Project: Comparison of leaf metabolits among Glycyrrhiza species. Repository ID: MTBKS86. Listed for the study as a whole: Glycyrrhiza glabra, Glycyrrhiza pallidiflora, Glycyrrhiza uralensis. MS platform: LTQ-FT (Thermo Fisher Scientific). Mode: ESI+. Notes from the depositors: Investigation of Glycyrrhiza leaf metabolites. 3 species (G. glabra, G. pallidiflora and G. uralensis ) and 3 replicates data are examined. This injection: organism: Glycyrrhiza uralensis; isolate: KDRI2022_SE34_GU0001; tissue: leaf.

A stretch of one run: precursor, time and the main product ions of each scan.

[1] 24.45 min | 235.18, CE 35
Peak m/z            relative abundance
86.09               100

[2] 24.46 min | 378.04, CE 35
Peak m/z            relative abundance
309.94              100

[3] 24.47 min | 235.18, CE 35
Peak m/z            relative abundance
86.09               100

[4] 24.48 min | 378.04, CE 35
Peak m/z            relative abundance
309.99              100

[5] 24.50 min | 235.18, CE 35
Peak m/z            relative abundance
86.09               100

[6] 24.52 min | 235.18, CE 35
Peak m/z            relative abundance
86.08               100

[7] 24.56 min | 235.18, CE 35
Peak m/z            relative abundance
86.11               100

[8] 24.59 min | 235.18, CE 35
Peak m/z            relative abundance
86.11               100

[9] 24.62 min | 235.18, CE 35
Peak m/z            relative abundance
86.09               100

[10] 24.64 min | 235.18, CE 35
Peak m/z            relative abundance
86.10               100

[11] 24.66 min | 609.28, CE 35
Peak m/z            relative abundance
174.09              3
195.14              13
224.14              2
236.19              8
336.15              2
365.26              13
368.21              11
397.23              100
413.31              2
434.29              3
436.25              13
448.22              99
577.29              24
591.36              2
592.33              2

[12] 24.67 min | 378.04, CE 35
Peak m/z            relative abundance
309.98              100

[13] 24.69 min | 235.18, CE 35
Peak m/z            relative abundance
86.09               100

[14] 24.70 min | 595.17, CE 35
Peak m/z            relative abundance
271.11              100
433.00              31
457.20              2
577.10              4

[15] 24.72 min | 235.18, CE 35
Peak m/z            relative abundance
86.10               100

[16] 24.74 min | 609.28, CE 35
Peak m/z            relative abundance
195.10              14
224.16              2
236.15              8
336.21              2
348.24              2
365.22              14
368.29              12
397.24              100
434.22              3
436.20              13
448.24              100
577.30              24
591.36              2
592.37              3

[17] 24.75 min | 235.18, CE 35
Peak m/z            relative abundance
86.08               100

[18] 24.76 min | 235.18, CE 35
Peak m/z            relative abundance
86.09               100

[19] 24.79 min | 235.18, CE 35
Peak m/z            relative abundance
86.09               100

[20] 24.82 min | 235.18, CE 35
Peak m/z            relative abundance
86.08               100

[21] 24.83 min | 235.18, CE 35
Peak m/z            relative abundance
86.11               100

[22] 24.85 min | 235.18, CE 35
Peak m/z            relative abundance
86.09               100

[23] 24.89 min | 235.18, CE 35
Peak m/z            relative abundance
86.08               100

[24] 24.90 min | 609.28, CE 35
Peak m/z            relative abundance
195.18              13
224.10              3
236.15              7
336.27              2
365.26              12
368.25              10
397.22              100
434.16              3
436.14              11
448.21              96
577.36              24
591.29              3
592.38              2

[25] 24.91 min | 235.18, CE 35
Peak m/z            relative abundance
86.09               100

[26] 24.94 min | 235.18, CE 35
Peak m/z            relative abundance
86.07               100

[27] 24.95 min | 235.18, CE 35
Peak m/z            relative abundance
86.11               100

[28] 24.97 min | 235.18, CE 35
Peak m/z            relative abundance
86.09               100

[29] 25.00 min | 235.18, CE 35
Peak m/z            relative abundance
86.08               100

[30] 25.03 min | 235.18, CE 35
Peak m/z            relative abundance
86.09               100

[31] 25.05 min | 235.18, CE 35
Peak m/z            relative abundance
86.08               100

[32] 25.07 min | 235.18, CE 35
Peak m/z            relative abundance
86.09               100

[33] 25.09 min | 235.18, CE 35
Peak m/z            relative abundance
86.08               100

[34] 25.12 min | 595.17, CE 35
Peak m/z            relative abundance
457.18              40
475.12              13
481.13              4
499.15              7
511.12              13
523.13              7
529.08              18
541.12              9
559.19              28
577.11              100

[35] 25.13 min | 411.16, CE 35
Peak m/z            relative abundance
185.08              4
249.18              100
291.19              19
321.33              3
351.24              7
393.23              3

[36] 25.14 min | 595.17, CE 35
Peak m/z            relative abundance
457.11              41
475.13              13
481.24              4
499.18              7
511.17              11
523.22              6
529.07              17
541.11              9
559.12              29
577.10              100

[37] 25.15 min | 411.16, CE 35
Peak m/z            relative abundance
185.05              4
249.14              100
291.22              17
321.12              5
351.16              9
393.25              3

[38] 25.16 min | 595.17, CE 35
Peak m/z            relative abundance
457.11              42
475.16              13
481.13              4
499.16              6
511.11              13
523.20              5
529.14              16
541.12              10
559.11              31
577.11              100

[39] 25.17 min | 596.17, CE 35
Peak m/z            relative abundance
457.11              15
458.11              35
475.12              5
476.13              11
482.24              4
499.15              2
500.24              7
511.16              3
512.11              12
524.16              6
529.22              6
530.14              16
541.36              3
542.18              9
559.09              7
560.10              31
577.15              29
578.11              100

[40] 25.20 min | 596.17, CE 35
Peak m/z            relative abundance
457.12              18
458.13              33
475.13              7
476.13              11
482.28              3
499.16              2
500.25              6
511.16              4
512.16              11
524.21              6
529.07              6
530.12              16
541.22              3
542.19              8
559.15              10
560.12              30
577.09              41
578.10              100

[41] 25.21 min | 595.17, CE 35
Peak m/z            relative abundance
457.11              40
475.08              15
481.23              4
499.22              7
511.17              12
523.14              6
529.08              17
541.19              9
559.12              29
577.09              100

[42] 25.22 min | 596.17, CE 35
Peak m/z            relative abundance
457.11              22
458.19              35
475.13              8
476.23              11
482.18              4
499.14              3
500.15              6
511.22              7
512.11              11
524.20              6
529.14              8
530.10              16
541.16              4
542.23              10
559.12              13
560.12              29
577.13              50
578.10              100

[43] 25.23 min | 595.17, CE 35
Peak m/z            relative abundance
457.10              40
475.24              13
481.14              4
499.23              7
511.13              13
523.14              6
529.10              17
541.13              10
559.10              32
577.13              100

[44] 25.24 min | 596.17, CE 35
Peak m/z            relative abundance
457.13              15
458.12              32
475.19              6
476.16              11
482.25              3
500.16              6
511.21              4
512.13              11
524.27              6
529.09              4
530.17              16
542.14              8
559.27              9
560.14              27
577.14              28
578.13              100

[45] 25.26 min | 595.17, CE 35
Peak m/z            relative abundance
457.10              42
475.17              13
481.25              4
499.11              7
511.17              12
523.20              6
529.10              16
541.13              9
559.11              30
577.09              100

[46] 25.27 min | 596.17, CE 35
Peak m/z            relative abundance
457.15              37
458.14              32
475.15              13
476.13              10
499.17              6
500.13              6
511.16              9
512.12              9
523.17              5
524.22              6
529.13              15
530.11              15
541.14              6
542.11              8
559.12              25
560.11              26
577.14              100
578.10              88

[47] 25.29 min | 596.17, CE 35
Peak m/z            relative abundance
457.14              40
458.11              34
475.15              13
476.23              10
499.15              5
500.16              6
511.12              9
512.11              12
523.17              5
524.26              7
529.10              13
530.10              16
541.11              7
542.14              10
559.13              24
560.22              27
577.08              100
578.12              97

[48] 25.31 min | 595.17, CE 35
Peak m/z            relative abundance
457.16              43
475.13              13
481.10              4
499.14              6
511.12              12
523.13              7
529.07              17
541.09              9
559.10              30
577.12              100

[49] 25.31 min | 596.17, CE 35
Peak m/z            relative abundance
457.16              32
458.14              36
475.10              12
476.11              12
499.15              5
500.15              7
511.12              8
512.18              12
523.18              4
524.25              6
529.07              13
530.08              15
541.10              5
542.18              10
559.15              21
560.16              29
577.10              82
578.09              100

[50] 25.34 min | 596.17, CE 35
Peak m/z            relative abundance
457.14              13
458.22              36
475.18              4
476.18              12
482.17              4
500.16              8
511.23              3
512.19              12
524.17              7
529.15              3
530.10              17
541.32              2
542.12              9
559.29              6
560.15              29
577.31              24
578.14              100

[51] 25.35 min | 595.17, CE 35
Peak m/z            relative abundance
457.13              43
475.08              13
481.15              4
499.19              6
511.10              12
523.18              7
529.06              17
541.13              10
559.11              29
577.07              100

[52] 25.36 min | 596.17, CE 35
Peak m/z            relative abundance
457.11              31
458.11              35
475.18              11
476.23              10
482.26              4
499.16              5
500.18              7
511.16              8
512.13              13
524.26              6
529.09              11
530.12              17
541.16              6
542.25              8
559.10              20
560.24              29
577.14              80
578.12              100

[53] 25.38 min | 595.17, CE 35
Peak m/z            relative abundance
457.10              42
475.13              13
481.21              4
499.23              6
511.19              12
523.18              6
529.18              17
541.15              10
559.17              29
577.10              100

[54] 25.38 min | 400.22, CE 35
Peak m/z            relative abundance
127.06              4
133.03              2
144.98              9
162.95              21
216.99              7
220.87              4
222.95              3
241.09              7
250.87              54
258.92              49
268.12              2
277.05              11
294.90              100
346.61              5
382.73              19

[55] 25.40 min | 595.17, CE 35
Peak m/z            relative abundance
457.16              39
475.10              11
481.20              4
499.23              7
511.18              12
523.19              5
529.09              17
541.11              9
559.11              28
577.10              100

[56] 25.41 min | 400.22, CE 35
Peak m/z            relative abundance
127.12              5
133.06              2
145.08              10
162.98              20
217.03              6
220.87              3
241.04              7
250.33              6
250.99              47
258.94              45
268.09              2
276.99              12
294.90              100
346.77              4
382.16              5
382.80              15

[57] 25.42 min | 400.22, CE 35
Peak m/z            relative abundance
127.09              5
145.05              9
162.96              21
217.00              8
221.03              3
223.08              3
240.99              7
250.86              55
258.42              6
259.06              41
268.00              2
276.46              2
277.09              12
294.86              100
346.78              4
382.06              3
382.78              18

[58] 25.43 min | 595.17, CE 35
Peak m/z            relative abundance
457.09              41
475.19              13
481.25              5
499.16              6
511.15              13
523.09              6
529.16              17
541.16              8
559.20              29
577.09              100

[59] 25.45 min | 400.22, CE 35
Peak m/z            relative abundance
127.08              4
133.10              2
145.03              11
162.92              22
216.91              7
220.89              4
223.08              2
241.10              6
250.88              52
258.90              47
268.11              3
276.98              14
294.90              100
346.61              6
382.64              20

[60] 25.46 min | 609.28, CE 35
Peak m/z            relative abundance
174.16              3
195.10              14
224.22              3
236.12              7
336.21              2
348.26              2
365.24              15
368.20              10
397.24              99
404.15              2
434.22              3
436.24              14
448.22              100
577.27              24
591.26              3
592.35              2
